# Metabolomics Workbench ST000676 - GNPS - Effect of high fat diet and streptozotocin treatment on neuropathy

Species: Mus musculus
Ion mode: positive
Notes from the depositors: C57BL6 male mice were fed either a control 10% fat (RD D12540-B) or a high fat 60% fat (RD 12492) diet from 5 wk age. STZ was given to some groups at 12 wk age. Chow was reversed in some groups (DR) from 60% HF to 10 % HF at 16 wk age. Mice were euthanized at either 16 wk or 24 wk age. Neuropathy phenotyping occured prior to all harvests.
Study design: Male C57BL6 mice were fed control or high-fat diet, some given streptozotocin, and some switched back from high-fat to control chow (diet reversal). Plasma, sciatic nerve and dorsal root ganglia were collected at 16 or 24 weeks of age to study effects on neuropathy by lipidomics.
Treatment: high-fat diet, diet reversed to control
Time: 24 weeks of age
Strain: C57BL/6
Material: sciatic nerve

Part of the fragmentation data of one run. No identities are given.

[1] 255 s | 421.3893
strong (>30%): 351.3426
medium (5-30%): 151.1415 231.0162 257.0050 326.0368 338.9741 350.3415 351.3651 361.1570 361.3682 376.2584 403.3428 403.3677 404.1474

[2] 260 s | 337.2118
strong (>30%): 59.0630 337.2090
weak (<5%): 58.8935

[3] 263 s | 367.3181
strong (>30%): 88.1124
medium (5-30%): 89.1153 297.3331 322.3141 339.3521 349.3309
weak (<5%): 83.0897 88.0779 110.0596 296.3290

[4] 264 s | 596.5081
strong (>30%): 284.3315 285.3356 579.4908 596.5168
medium (5-30%): 270.3197 285.1592 561.4741
weak (<5%): 177.1118 270.3040 318.3383 327.1879 534.2711 538.5273

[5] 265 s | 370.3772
strong (>30%): 59.0629 312.3285 352.3578
medium (5-30%): 282.3190 310.3525 328.3195 334.3456 353.3421
weak (<5%): 83.0859 314.3385 328.3410 335.3366 352.2294 353.3638

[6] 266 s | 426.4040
strong (>30%): 88.1127 349.3325 409.4045
medium (5-30%): 59.0622 89.1167 296.3378 338.3380 339.3455 351.3471 366.3413 367.3407 391.3580 408.4288 409.3630

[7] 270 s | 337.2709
strong (>30%): 59.0624 321.3117
medium (5-30%): 142.1217 149.1313 236.1294 237.2173 240.2293 254.1527 254.1707 279.0862 303.3145
weak (<5%): 97.0591 166.1028 319.2339

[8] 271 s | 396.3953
strong (>30%): 59.0628 396.3949
medium (5-30%): 338.3409
weak (<5%): 321.3155

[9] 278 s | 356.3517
strong (>30%): 339.3458 356.3547
medium (5-30%): 254.2829 304.3098 322.3190 338.3417
weak (<5%): 252.2691 270.2780

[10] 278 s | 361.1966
strong (>30%): 249.0667 305.1307 361.1936
weak (<5%): 57.0728 155.0283 164.0777 173.0358 301.1394

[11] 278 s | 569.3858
strong (>30%): 97.0761 569.3870
weak (<5%): 256.9573 551.4425

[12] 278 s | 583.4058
strong (>30%): 111.0917 583.4075
medium (5-30%): 271.3235 361.1939
weak (<5%): 270.3172 271.3407 272.3188 461.2641 473.3035 495.3252 566.4083 566.5258

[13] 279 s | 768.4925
strong (>30%): 296.3316 473.3187 490.3431
medium (5-30%): 361.1927 417.2564
weak (<5%): 473.3683

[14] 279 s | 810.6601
strong (>30%): 417.2553 473.3187 810.6518
medium (5-30%): 338.3810 361.1932

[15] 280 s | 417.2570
strong (>30%): 249.0662 305.1304 361.1944 417.2584
medium (5-30%): 400.3461
weak (<5%): 371.3412 376.2901 399.3117

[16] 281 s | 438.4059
strong (>30%): 397.2900 438.4016
medium (5-30%): 59.0631 285.1709 348.3336 378.1335 380.3639 420.4202 421.3147 421.3554 421.3957
weak (<5%): 155.0318 378.1442 420.4023

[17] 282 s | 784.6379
strong (>30%): 473.3194 784.6395
medium (5-30%): 361.1921 417.2552
weak (<5%): 312.3653 489.3157 595.4825

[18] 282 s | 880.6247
strong (>30%): 695.5045
medium (5-30%): 473.3177 490.3465

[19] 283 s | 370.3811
strong (>30%): 59.0627 370.3772
medium (5-30%): 88.1093 282.3187 312.3272 352.3581 352.3990 353.3435
weak (<5%): 85.1041 161.1333 165.9744 227.1323 335.3153 335.3417

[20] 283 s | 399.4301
strong (>30%): 88.1125
medium (5-30%): 129.0547 299.1667 317.1088 317.1310 338.9609 339.3425 339.3585 381.3989 382.3787
weak (<5%): 163.1498 175.0078 199.0726 353.3411

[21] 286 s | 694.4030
strong (>30%): 579.5369 694.4036
medium (5-30%): 74.0970
weak (<5%): 413.2691 414.2668 415.2706 621.2943 677.5007

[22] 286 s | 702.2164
strong (>30%): 355.0712 371.1020 429.0901 445.1214 702.2141
medium (5-30%): 223.0626 266.9993 281.0503 297.0845 341.0190 667.1869
weak (<5%): 519.1493 643.2870 667.1611

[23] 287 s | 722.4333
strong (>30%): 722.4346
medium (5-30%): 102.1276 621.3119
weak (<5%): 101.0737 101.1056 332.3149 397.2921 443.3148 549.3887 565.2641 607.5642 705.4694 705.4889 705.5162

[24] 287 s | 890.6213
strong (>30%): 270.3155 890.6239
weak (<5%): 505.2357 691.6622 705.6683 718.4967

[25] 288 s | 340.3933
strong (>30%): 340.3941
medium (5-30%): 254.2878 295.3079 296.3257 298.3095 323.3244
weak (<5%): 57.0724 71.0898 85.1005 88.0741 102.0868 284.3562 298.3163 305.3096

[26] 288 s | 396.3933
strong (>30%): 396.3962
medium (5-30%): 59.0618 254.2945 336.3567 354.1977 378.4045
weak (<5%): 118.1240 280.2937 295.2040 336.3353 354.3339 378.0886 378.3760 379.3640

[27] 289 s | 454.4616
strong (>30%): 413.2663 437.4400
medium (5-30%): 353.3592
weak (<5%): 301.1410 352.3539

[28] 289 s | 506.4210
strong (>30%): 88.1130 506.4228
medium (5-30%): 377.1829 433.2542 489.3150
weak (<5%): 123.0833 150.0253 404.3300 433.2731 448.4144 489.3424 489.4254

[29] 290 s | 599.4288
strong (>30%): 599.4321
weak (<5%): 59.0631 209.0771 209.1639 272.3308 299.1702 314.2878 411.3577 413.2622 441.2995 487.4406 495.3197

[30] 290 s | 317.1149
strong (>30%): 317.1156
medium (5-30%): 256.9632
weak (<5%): 98.9729 163.1109 216.1554 254.9777 254.9872 282.2746 298.9037 300.2914

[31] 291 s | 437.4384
strong (>30%): 261.0374 377.1268 420.3311
medium (5-30%): 88.1139 149.0247 150.0242 150.0330 217.0549 275.1526 276.1679 350.3442 392.2885 419.3900 420.3056

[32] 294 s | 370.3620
strong (>30%): 370.3627
medium (5-30%): 88.1142 352.4062 353.3342 353.3506
weak (<5%): 58.0668 102.1295 227.1216 299.3178 300.3138 335.3360 352.3524 352.3790 353.3631

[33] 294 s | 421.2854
strong (>30%): 421.2908
medium (5-30%): 149.0267 151.0279 251.0825 309.1594 350.1880 350.2065
weak (<5%): 150.0278 238.0877 308.1647 321.2889 326.0411 361.1633 361.3444

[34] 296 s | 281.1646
strong (>30%): 149.0227 150.0259 151.0276
medium (5-30%): 206.0886 207.0905 281.1666
weak (<5%): 93.0334 121.0272 122.0314 123.0320 205.0849

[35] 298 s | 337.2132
strong (>30%): 59.0622 337.2151
medium (5-30%): 57.0730 267.2675 279.1028 319.3336
weak (<5%): 71.0856 81.0689 85.1023 95.0860 109.1006 123.1170 137.1322 201.0420

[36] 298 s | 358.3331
strong (>30%): 341.0948
medium (5-30%): 88.1153 152.0588 165.0668 229.0365 254.2879 256.9645 340.3201 341.3629
weak (<5%): 98.9739 241.1483 340.2100 340.3488 341.2182

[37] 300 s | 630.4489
strong (>30%): 630.4537
medium (5-30%): 143.1528 352.3902 467.3922 571.3711 613.4829
weak (<5%): 144.1539 146.9795 279.1584 352.3560 352.3707 413.2972 572.5403 595.4574

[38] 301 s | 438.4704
strong (>30%): 438.4670
medium (5-30%): 262.0442 397.2910 421.3857
weak (<5%): 88.1091 280.3026 285.1703 296.3444 298.3101 378.1318 380.3830 420.3950 421.3071 421.3395

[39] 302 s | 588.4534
strong (>30%): 588.4472
medium (5-30%): 102.1279 310.3474
weak (<5%): 60.0817 101.0695 101.1061 198.1296 310.3659 425.3995 487.3243 487.3782

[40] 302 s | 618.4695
strong (>30%): 132.1363 340.3570 340.3954 618.4626
medium (5-30%): 339.3890 560.4702 583.4871

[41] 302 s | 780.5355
strong (>30%): 682.5672 780.5364
medium (5-30%): 264.2666 502.4911 520.5097 700.5740 762.5377
weak (<5%): 252.2747 490.5055 538.5085 621.4987 639.4935

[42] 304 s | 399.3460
strong (>30%): 338.9666 382.3708
medium (5-30%): 59.0622 175.0139 235.0505 255.1858 296.3024 299.1620 317.1123 340.3544 354.3740 381.3129 381.3293 381.3850

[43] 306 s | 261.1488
strong (>30%): 98.9745
medium (5-30%): 159.9974 160.0358 178.0555 201.0623

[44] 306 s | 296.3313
strong (>30%): 149.0230 296.3315
medium (5-30%): 205.0860 279.1590
weak (<5%): 121.0287

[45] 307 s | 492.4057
strong (>30%): 102.1288
medium (5-30%): 101.1138 149.0231 363.1692 391.2846 475.2834 475.3044 490.8686
weak (<5%): 59.0611 60.0654 167.0355 363.2007 475.3372 475.3896

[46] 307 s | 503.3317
strong (>30%): 391.2031 447.2663 503.3324
medium (5-30%): 251.0477 307.1090 363.1711 486.3478
weak (<5%): 292.2359 335.1552 391.2295 419.2256 485.3444

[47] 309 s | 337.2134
strong (>30%): 59.0629 337.2118
weak (<5%): 123.1193 279.0904

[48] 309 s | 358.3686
strong (>30%): 340.3840 341.0950
medium (5-30%): 254.2811 256.2989 256.9627 272.2962 338.3813 341.3579
weak (<5%): 88.1102 296.3323 313.1427

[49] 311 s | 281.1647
strong (>30%): 149.0229 150.0259 151.0278
medium (5-30%): 206.0897 207.0921 281.1650
weak (<5%): 65.0412 121.0290 122.0327 123.0322 205.0856

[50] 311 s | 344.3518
strong (>30%): 327.0802 344.3513
medium (5-30%): 174.9955 215.0296 233.0367 251.0435 282.3179 303.1480 327.0042 327.3474
weak (<5%): 98.9849 228.0912 251.0090 327.2108

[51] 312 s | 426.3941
strong (>30%): 368.3909 426.3976
medium (5-30%): 59.0625 282.3135 408.3846 408.4531 409.4116
weak (<5%): 268.2996 280.2961 284.2951 338.3418 338.3853 366.3672 408.4184

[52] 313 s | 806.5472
strong (>30%): 184.0727 546.5336 708.5885 726.5988
medium (5-30%): 262.2495 564.5382 603.5378 621.4966 661.4685 661.4923 724.5453 726.5068 726.5191 788.5643

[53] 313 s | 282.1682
strong (>30%): 149.0219 150.0256 151.0275 152.0291 180.9754
medium (5-30%): 84.0772 88.1206 124.0405 199.1433 207.1038 208.0950 222.1584 247.1115 247.1459

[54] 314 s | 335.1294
strong (>30%): 335.1278 335.3445
medium (5-30%): 335.1817 335.2277 335.2581 335.2844
weak (<5%): 335.1989 335.3113

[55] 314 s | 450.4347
strong (>30%): 59.0624 450.4315
medium (5-30%): 60.0644 60.0842 88.1142 149.0216 391.2758 391.3040 433.3283 433.3962 433.4286
weak (<5%): 257.1890 356.3922 433.3693

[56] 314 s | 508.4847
strong (>30%): 508.4901
medium (5-30%): 59.0617 282.3209 312.3578 473.4244
weak (<5%): 88.1098 117.0999 118.0863 118.1247 191.0975

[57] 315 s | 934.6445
strong (>30%): 934.6446
medium (5-30%): 527.3034 581.2322 637.2995 693.3647 731.4236 749.4238
weak (<5%): 415.1738 471.2395 563.2219 619.2868 639.4197 675.3607 805.4911

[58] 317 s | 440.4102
strong (>30%): 440.4127
medium (5-30%): 283.2643 300.2957 340.3236 405.4027 423.4193
weak (<5%): 123.1114 180.9831 198.9888 313.3680 338.3852 422.4580 423.2410 423.3346

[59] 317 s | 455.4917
strong (>30%): 368.3901 414.2705 455.4953
medium (5-30%): 88.1132 284.2956 301.1373 413.2648
weak (<5%): 302.1432 312.3589 350.3754 397.2860 438.4228

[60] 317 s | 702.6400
strong (>30%): 184.0733 312.3638
medium (5-30%): 185.0756
